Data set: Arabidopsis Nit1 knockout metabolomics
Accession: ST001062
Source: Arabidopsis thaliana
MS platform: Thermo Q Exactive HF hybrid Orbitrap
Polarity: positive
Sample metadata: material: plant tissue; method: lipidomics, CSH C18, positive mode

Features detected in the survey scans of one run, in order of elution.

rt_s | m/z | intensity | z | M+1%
220 | 794.5326 | 8.4e5 | 1 | 46
220 | 688.4924 | 8.2e5 | 1 | 39
220 | 955.5934 | 4.4e5 | 1 | 76
221 | 832.5258 | 2.5e6 | 1 | 47
221 | 383.3999 | 2.5e6 | 1 | 25
221 | 950.6367 | 1.6e6 | 1 | 59
221 | 697.6592 | 7.8e5 | - | -
221 | 837.4806 | 7.5e5 | 1 | 51
221 | 321.3154 | 5.9e5 | - | -
221 | 398.3744 | 5.5e5 | 1 | 25
221 | 476.3295 | 5.1e5 | - | -
221 | 410.7784 | 3.6e6 | 2 | 51
221 | 571.4366 | 1.5e6 | 1 | 34
221 | 848.5306 | 1.2e6 | 1 | 51
221 | 382.3796 | 1.0e6 | - | -
221 | 425.8017 | 7.1e5 | 2 | 56
221 | 355.3686 | 6.5e5 | - | -
221 | 788.5418 | 6.3e5 | 1 | 48
221 | 853.4854 | 6.0e5 | 1 | 57
221 | 144.1749 | 3.4e5 | - | -
222 | 957.5560 | 2.3e6 | 1 | 49
222 | 850.5970 | 2.1e6 | 1 | 47
222 | 571.4729 | 1.5e6 | 1 | 42
222 | 952.5999 | 1.4e6 | 1 | 52
222 | 366.2643 | 1.0e6 | - | -
222 | 796.5474 | 8.6e5 | 1 | 41
222 | 800.5802 | 8.0e5 | 1 | 45
222 | 874.5577 | 7.4e5 | 1 | 40
222 | 845.5035 | 7.2e5 | 1 | 38
222 | 840.5454 | 7.0e5 | 1 | 52
222 | 777.5269 | 6.2e5 | - | -
222 | 607.4940 | 5.7e5 | - | -
222 | 831.5030 | 4.7e5 | - | -
222 | 771.4454 | 4.0e5 | 1 | 54
222 | 800.5437 | 3.6e5 | - | -
222 | 492.4054 | 3.6e5 | - | -
222 | 197.1174 | 3.2e5 | - | -
222 | 786.5730 | 2.4e6 | 1 | 48
222 | 758.4987 | 2.3e6 | 1 | 44
222 | 798.5655 | 1.6e6 | 1 | 49
222 | 569.4574 | 1.5e6 | 1 | 31
222 | 714.5080 | 1.4e6 | 1 | 38
222 | 784.5507 | 1.0e6 | 1 | 43
222 | 805.4606 | 9.9e5 | 1 | 57
222 | 789.5091 | 7.2e5 | 1 | 59
222 | 782.5385 | 6.5e5 | 1 | 52
222 | 741.4711 | 6.0e5 | 1 | 39
222 | 769.5465 | 4.8e5 | - | -
222 | 228.1051 | 4.8e5 | - | -
222 | 337.2743 | 4.2e5 | - | -
222 | 824.5803 | 3.8e5 | 1 | 59
222 | 801.4580 | 3.3e5 | - | -
222 | 748.5499 | 3.1e5 | - | -
222 | 787.5001 | 1.3e6 | 1 | 31
222 | 763.4537 | 7.6e5 | 1 | 48
223 | 786.5050 | 1.2e6 | - | -
223 | 793.4869 | 7.1e5 | 1 | 53
223 | 435.3475 | 6.0e5 | - | -
223 | 702.2149 | 1.5e6 | 1 | 71
223 | 214.0320 | 3.2e5 | - | -
224 | 141.0006 | 3.8e6 | - | -
224 | 160.0230 | 5.1e5 | - | -
224 | 940.6006 | 3.1e6 | 1 | 63
224 | 474.4312 | 7.8e5 | - | -
224 | 130.0654 | 6.9e5 | - | -
224 | 885.4776 | 5.9e5 | 1 | 68
224 | 599.4679 | 3.3e5 | - | -
224 | 538.4477 | 3.3e5 | - | -
225 | 863.4966 | 2.0e6 | 1 | 63
225 | 505.4011 | 3.5e5 | - | -
225 | 810.5644 | 3.2e5 | - | -
225 | 857.5189 | 3.3e6 | - | -
225 | 730.5030 | 1.8e6 | 1 | 36
225 | 403.3001 | 1.2e6 | 1 | 42
225 | 209.0811 | 4.9e5 | - | -
225 | 459.3628 | 4.5e5 | - | -
225 | 902.5785 | 3.8e5 | - | -
225 | 194.1213 | 3.7e5 | - | -
225 | 901.4821 | 3.7e5 | 1 | 49
226 | 879.5011 | 2.3e6 | 1 | 54
226 | 236.1679 | 1.9e6 | - | -
226 | 533.4147 | 5.1e5 | 1 | 44
226 | 389.1347 | 4.7e5 | - | -
226 | 684.4304 | 3.9e5 | 1 | 24
226 | 137.8536 | 3.8e5 | - | -
226 | 583.4371 | 3.7e5 | - | -
226 | 345.2580 | 3.1e5 | - | -
226 | 726.5081 | 1.9e6 | 1 | 46
226 | 613.4267 | 1.3e6 | 1 | 28
226 | 567.4207 | 1.1e6 | - | -
226 | 387.3474 | 1.1e6 | 1 | 20
226 | 776.5810 | 8.8e5 | 1 | 45
226 | 832.6070 | 8.4e5 | 1 | 49
226 | 784.5144 | 6.7e5 | - | -
226 | 646.4447 | 5.9e5 | - | -
226 | 258.0978 | 5.6e5 | - | -
226 | 404.7784 | 5.5e5 | 2 | 44
226 | 191.0706 | 4.4e5 | - | -
226 | 285.2215 | 4.1e5 | - | -
226 | 389.7550 | 3.5e5 | - | -
226 | 860.6016 | 3.3e5 | 1 | 60
227 | 306.2794 | 3.1e6 | 1 | 19
227 | 757.5505 | 1.5e6 | 1 | 44
227 | 409.3293 | 1.4e6 | 1 | 35
227 | 404.3739 | 1.4e6 | 1 | 23
227 | 722.5134 | 1.3e6 | 1 | 61
227 | 785.5835 | 1.1e6 | 1 | 47
227 | 431.3522 | 7.8e5 | - | -
227 | 809.5533 | 6.5e5 | - | -
227 | 816.5388 | 5.3e5 | 1 | 54
227 | 595.4727 | 4.5e5 | 1 | 45
227 | 214.1090 | 3.5e5 | - | -
227 | 816.5755 | 3.3e5 | - | -
227 | 383.3677 | 2.8e6 | 1 | 29
227 | 580.4581 | 2.3e6 | 1 | 39
227 | 776.5233 | 1.4e6 | 1 | 56
227 | 784.4839 | 7.6e5 | - | -
227 | 820.5213 | 5.7e5 | 1 | 47
227 | 1147.8362 | 4.9e5 | 1 | 65
227 | 692.4864 | 4.0e5 | 1 | 36
227 | 715.5110 | 3.5e5 | - | -
227 | 448.3790 | 3.1e5 | - | -
227 | 420.7734 | 3.1e5 | - | -
227 | 585.4116 | 2.5e6 | 1 | 44
227 | 559.4369 | 1.1e6 | 1 | 41
227 | 796.5502 | 6.6e5 | 1 | 46
227 | 408.7736 | 3.7e5 | 2 | 55
228 | 759.4451 | 5.9e5 | - | -
228 | 242.1209 | 5.6e5 | - | -
228 | 300.1449 | 1.0e6 | - | -
228 | 545.4569 | 9.2e5 | 1 | 41
228 | 734.4985 | 9.2e5 | 1 | 40
228 | 957.5557 | 6.1e5 | 1 | 75
228 | 739.4551 | 4.4e5 | - | -
228 | 836.5298 | 3.1e5 | - | -
229 | 131.1625 | 1.3e6 | - | -
229 | 259.1477 | 3.3e5 | - | -
229 | 163.1330 | 1.6e6 | 1 | 12
229 | 782.4980 | 1.3e6 | 1 | 39
229 | 632.3954 | 8.3e5 | 1 | 36
229 | 722.4771 | 6.0e5 | 1 | 58
229 | 795.5023 | 4.9e5 | - | -
229 | 302.1448 | 4.9e5 | - | -
229 | 507.4247 | 3.2e5 | - | -
229 | 464.3739 | 2.7e6 | 1 | 30
229 | 441.2979 | 2.6e6 | 1 | 31
229 | 760.5131 | 1.4e6 | 1 | 45
229 | 571.4725 | 9.3e5 | 1 | 44
230 | 188.1274 | 1.3e6 | - | -
230 | 188.1328 | 8.4e5 | - | -
230 | 884.5563 | 7.6e5 | 1 | 75
230 | 813.5119 | 5.6e5 | 1 | 55
230 | 188.3782 | 5.5e5 | - | -
230 | 188.3835 | 3.5e5 | - | -
230 | 956.6305 | 7.1e5 | - | -
230 | 949.5299 | 5.8e5 | - | -
230 | 804.5394 | 4.6e5 | 1 | 50
230 | 129.1024 | 4.1e5 | - | -
230 | 1004.5493 | 4.1e5 | - | -
230 | 146.0636 | 3.3e5 | - | -
231 | 808.5539 | 1.3e6 | 1 | 53
231 | 232.1458 | 6.3e5 | - | -
231 | 232.1529 | 3.3e5 | - | -
231 | 818.5558 | 2.7e6 | 1 | 58
231 | 785.4572 | 1.7e6 | - | -
231 | 710.4781 | 6.6e5 | - | -
231 | 589.4742 | 6.2e5 | - | -
233 | 233.1902 | 3.9e6 | - | -
233 | 602.4757 | 3.8e6 | - | -
233 | 333.2424 | 3.4e6 | - | -
233 | 469.2801 | 3.0e6 | - | -
233 | 475.3425 | 2.9e6 | - | -
233 | 128.0620 | 2.5e6 | - | -
233 | 146.6109 | 2.4e6 | - | -
233 | 146.6144 | 1.9e6 | - | -
233 | 834.6120 | 1.9e6 | - | -
233 | 489.3572 | 1.8e6 | - | -
233 | 305.2114 | 1.8e6 | - | -
233 | 129.0697 | 1.7e6 | - | -
233 | 261.2214 | 1.7e6 | - | -
233 | 131.0855 | 1.6e6 | - | -
233 | 461.3261 | 1.6e6 | - | -
233 | 501.3585 | 1.5e6 | - | -
233 | 191.8817 | 7.5e5 | - | -
233 | 304.2109 | 3.1e6 | - | -
233 | 337.2741 | 2.7e6 | - | -
233 | 309.2425 | 2.7e6 | - | -
233 | 353.2689 | 1.0e6 | - | -
233 | 215.1796 | 8.6e5 | - | -
234 | 597.4877 | 2.0e6 | - | -
234 | 515.3740 | 1.8e6 | - | -
235 | 184.0735 | 2.7e6 | - | -
235 | 195.1380 | 1.6e6 | - | -
237 | 982.6466 | 2.4e6 | 1 | 59
237 | 757.5265 | 2.4e6 | - | -
237 | 937.5895 | 1.8e6 | - | -
237 | 153.3679 | 1.6e6 | - | -
237 | 420.3194 | 1.5e6 | - | -
237 | 153.3715 | 1.2e6 | - | -
237 | 630.5095 | 9.1e5 | - | -
237 | 946.5657 | 6.2e5 | - | -
238 | 411.7862 | 2.7e6 | 2 | 55
238 | 870.5391 | 1.4e6 | 1 | 42
238 | 208.8824 | 7.6e5 | - | -
238 | 208.6314 | 1.6e6 | - | -
238 | 419.2956 | 1.1e6 | - | -
238 | 208.6377 | 1.0e6 | - | -
238 | 208.8880 | 4.0e5 | - | -
238 | 427.3579 | 3.4e5 | - | -
239 | 462.3947 | 1.9e6 | - | -
239 | 752.5311 | 1.9e6 | 1 | 51
239 | 445.3681 | 1.2e6 | - | -
239 | 792.5263 | 8.8e5 | - | -
239 | 774.5643 | 6.5e5 | - | -
239 | 830.5930 | 1.9e6 | 1 | 56
239 | 311.2586 | 1.7e6 | - | -
239 | 507.2732 | 5.9e5 | - | -
239 | 431.1455 | 3.9e5 | - | -
240 | 465.2613 | 1.3e6 | - | -
240 | 760.1299 | 6.8e5 | - | -
240 | 142.8690 | 2.7e6 | - | -
240 | 190.3755 | 2.7e6 | - | -
240 | 415.2248 | 2.2e6 | - | -
240 | 190.3811 | 1.8e6 | - | -
240 | 143.1162 | 1.6e6 | - | -
240 | 185.8682 | 1.5e6 | - | -
240 | 143.1198 | 1.2e6 | - | -
240 | 185.8735 | 9.9e5 | - | -
240 | 447.2516 | 7.4e5 | - | -
240 | 186.1193 | 6.6e5 | - | -
240 | 489.2619 | 6.3e5 | - | -
240 | 186.1242 | 5.3e5 | - | -
240 | 787.5239 | 1.8e6 | - | -
240 | 716.5249 | 4.1e5 | - | -
241 | 765.4718 | 3.8e6 | 1 | 47
241 | 424.7939 | 2.9e6 | 2 | 50
241 | 725.4753 | 1.0e6 | 1 | 73
241 | 366.3735 | 2.9e6 | 1 | 33
241 | 433.3317 | 1.1e6 | - | -
241 | 429.3733 | 9.5e5 | - | -
241 | 602.4789 | 7.1e5 | - | -
241 | 919.5587 | 6.4e5 | - | -
241 | 212.6328 | 3.3e5 | - | -
242 | 184.1197 | 1.8e6 | - | -
242 | 413.3784 | 8.9e5 | - | -
242 | 184.3705 | 7.2e5 | - | -
242 | 901.5491 | 5.0e5 | - | -
242 | 341.3056 | 4.7e5 | - | -
242 | 784.5498 | 3.5e6 | 1 | 45
242 | 907.5227 | 2.2e6 | 1 | 60
242 | 750.5073 | 2.2e6 | 1 | 44
242 | 942.6163 | 1.5e6 | 1 | 56
242 | 184.1249 | 1.2e6 | - | -
242 | 772.5492 | 1.0e6 | - | -
242 | 844.5700 | 6.9e5 | - | -
242 | 1079.5967 | 6.7e5 | 1 | 64
242 | 184.3755 | 5.0e5 | - | -
242 | 537.4158 | 3.8e5 | - | -
242 | 876.5614 | 3.2e6 | 1 | 43
242 | 599.5043 | 2.8e6 | 1 | 44
242 | 859.5350 | 1.2e6 | - | -
242 | 816.5399 | 1.0e6 | 1 | 55
242 | 392.7786 | 1.0e6 | 2 | 43
242 | 408.7734 | 6.2e5 | - | -
242 | 807.5463 | 4.2e5 | - | -
242 | 786.5074 | 3.7e5 | - | -
242 | 171.1494 | 3.7e5 | - | -
243 | 131.1625 | 1.0e6 | - | -
243 | 758.4723 | 9.5e5 | 1 | 53
243 | 376.3427 | 3.9e5 | - | -
243 | 129.1024 | 3.3e5 | - | -
243 | 855.5015 | 1.1e6 | 1 | 50
243 | 390.7630 | 6.6e5 | - | -
243 | 338.3422 | 6.5e5 | - | -
243 | 947.5729 | 6.5e5 | - | -
243 | 802.5961 | 6.2e5 | - | -
243 | 780.5156 | 5.8e5 | 1 | 71
243 | 182.1276 | 5.8e5 | - | -
243 | 767.4779 | 4.9e5 | - | -
243 | 824.5431 | 4.3e5 | - | -
243 | 182.1327 | 4.0e5 | - | -
243 | 146.0636 | 3.4e5 | - | -
244 | 820.5512 | 3.5e6 | 1 | 49
244 | 960.5753 | 1.5e6 | 1 | 33
244 | 599.4684 | 1.2e6 | 1 | 43
244 | 366.2645 | 7.7e5 | - | -
244 | 437.4108 | 5.9e5 | - | -
244 | 540.2352 | 5.5e5 | - | -
244 | 209.0810 | 5.0e5 | - | -
244 | 808.5495 | 4.7e5 | 1 | 56
244 | 563.4678 | 4.6e5 | 1 | 45
244 | 583.4154 | 4.5e5 | 1 | 48
244 | 191.0706 | 3.9e5 | - | -
244 | 805.5583 | 3.1e5 | - | -
244 | 806.5827 | 1.0e6 | 1 | 64
244 | 410.7786 | 9.6e5 | 2 | 52
244 | 258.0981 | 4.7e5 | - | -
244 | 160.0759 | 4.3e5 | - | -
245 | 622.4452 | 7.9e5 | 1 | 38
245 | 214.0710 | 3.3e5 | - | -
245 | 214.0803 | 1.0e6 | - | -
245 | 597.4890 | 3.8e5 | 1 | 40
245 | 236.1679 | 1.6e6 | - | -
245 | 156.1134 | 8.6e5 | - | -
245 | 832.5711 | 7.1e5 | 1 | 43
245 | 350.2548 | 5.9e5 | - | -
245 | 881.5175 | 5.4e5 | - | -
245 | 786.5294 | 5.1e5 | - | -
245 | 726.5084 | 4.1e5 | 1 | 48
246 | 959.5720 | 2.7e6 | - | -
246 | 194.1543 | 1.7e6 | 1 | 16
246 | 768.5643 | 1.3e6 | 1 | 44
246 | 748.5492 | 1.2e6 | 1 | 41
246 | 780.4816 | 1.2e6 | 1 | 46
246 | 722.5348 | 1.1e6 | 1 | 41
246 | 561.4524 | 9.8e5 | 1 | 31
246 | 771.4955 | 9.7e5 | 1 | 25
246 | 300.1450 | 9.5e5 | - | -
246 | 858.5878 | 6.8e5 | 1 | 43
246 | 413.2667 | 6.6e5 | - | -
246 | 206.0896 | 6.2e5 | - | -
246 | 800.5802 | 4.5e5 | - | -
246 | 242.1210 | 4.3e5 | - | -
246 | 761.4622 | 4.2e5 | 1 | 41
246 | 802.4624 | 3.1e5 | - | -
246 | 478.3900 | 5.0e5 | - | -
246 | 698.4759 | 4.5e5 | 1 | 47
246 | 798.5657 | 4.0e5 | 1 | 52
247 | 324.2174 | 3.1e6 | 1 | 21
247 | 301.1414 | 2.4e6 | 1 | 19
247 | 403.7707 | 2.1e6 | 2 | 47
247 | 806.5340 | 1.8e6 | 1 | 46
247 | 436.3428 | 1.1e6 | - | -
247 | 200.0741 | 7.0e5 | - | -
247 | 228.1052 | 5.1e5 | - | -
247 | 776.5211 | 3.4e6 | 1 | 46
247 | 795.5034 | 1.5e6 | 1 | 47
247 | 750.5061 | 1.2e6 | 1 | 49
247 | 159.0113 | 4.9e5 | - | -
248 | 281.1655 | 6.0e5 | - | -
248 | 408.7736 | 5.7e5 | 2 | 63
248 | 789.4671 | 5.5e5 | - | -
248 | 187.0578 | 4.8e5 | - | -
248 | 816.5409 | 3.9e5 | 1 | 51
248 | 308.2078 | 3.6e5 | - | -
248 | 214.0995 | 9.0e5 | - | -
248 | 160.0230 | 5.1e5 | - | -
249 | 182.1275 | 6.8e5 | - | -
249 | 182.1326 | 4.2e5 | - | -
249 | 866.5741 | 3.1e5 | - | -
249 | 724.4917 | 1.3e6 | 1 | 48
249 | 776.2326 | 1.2e6 | - | -
249 | 968.6324 | 1.1e6 | 1 | 46
249 | 893.5902 | 1.0e6 | 1 | 51
249 | 447.3475 | 5.2e5 | - | -
249 | 810.5687 | 3.8e5 | - | -
249 | 190.6342 | 3.4e6 | - | -
249 | 589.4831 | 3.3e6 | - | -
249 | 188.6314 | 3.2e6 | - | -
249 | 904.5997 | 2.7e6 | 1 | 38
249 | 832.6085 | 2.5e6 | 1 | 50
249 | 143.3730 | 2.5e6 | - | -
249 | 415.2247 | 2.3e6 | 1 | 11
249 | 190.8794 | 2.3e6 | - | -
249 | 789.5423 | 2.2e6 | - | -
249 | 188.6368 | 2.0e6 | - | -
249 | 143.6201 | 1.6e6 | - | -
249 | 313.2740 | 1.6e6 | - | -
249 | 190.8850 | 1.5e6 | - | -
249 | 188.8821 | 1.5e6 | - | -
249 | 727.4918 | 1.3e6 | - | -
249 | 186.3722 | 1.3e6 | - | -
249 | 467.2773 | 1.1e6 | - | -
249 | 143.6237 | 9.3e5 | - | -
249 | 188.8875 | 9.3e5 | - | -
249 | 755.6231 | 9.0e5 | - | -
249 | 748.5423 | 8.7e5 | - | -
249 | 846.6218 | 7.9e5 | - | -
249 | 186.3774 | 7.1e5 | - | -
249 | 572.4763 | 6.6e5 | - | -
249 | 551.4259 | 6.5e5 | - | -
249 | 783.4556 | 6.0e5 | - | -
249 | 919.5597 | 5.4e5 | - | -
249 | 233.1124 | 5.1e5 | - | -
249 | 184.0736 | 4.8e5 | - | -
249 | 186.6234 | 4.5e5 | - | -
250 | 214.1019 | 1.1e6 | - | -
250 | 236.0742 | 8.5e5 | - | -
250 | 670.4698 | 4.4e5 | - | -
251 | 686.4753 | 2.4e6 | 1 | 29
251 | 247.1668 | 5.6e5 | - | -
251 | 489.2615 | 3.9e5 | - | -
251 | 793.5598 | 2.8e6 | - | -
251 | 787.4773 | 1.1e6 | - | -
251 | 836.6271 | 9.2e5 | - | -
251 | 199.1888 | 1.8e6 | - | -
251 | 772.5482 | 1.2e6 | - | -
251 | 774.5123 | 7.4e5 | - | -
251 | 146.8675 | 4.6e5 | - | -
252 | 191.8896 | 1.6e6 | - | -
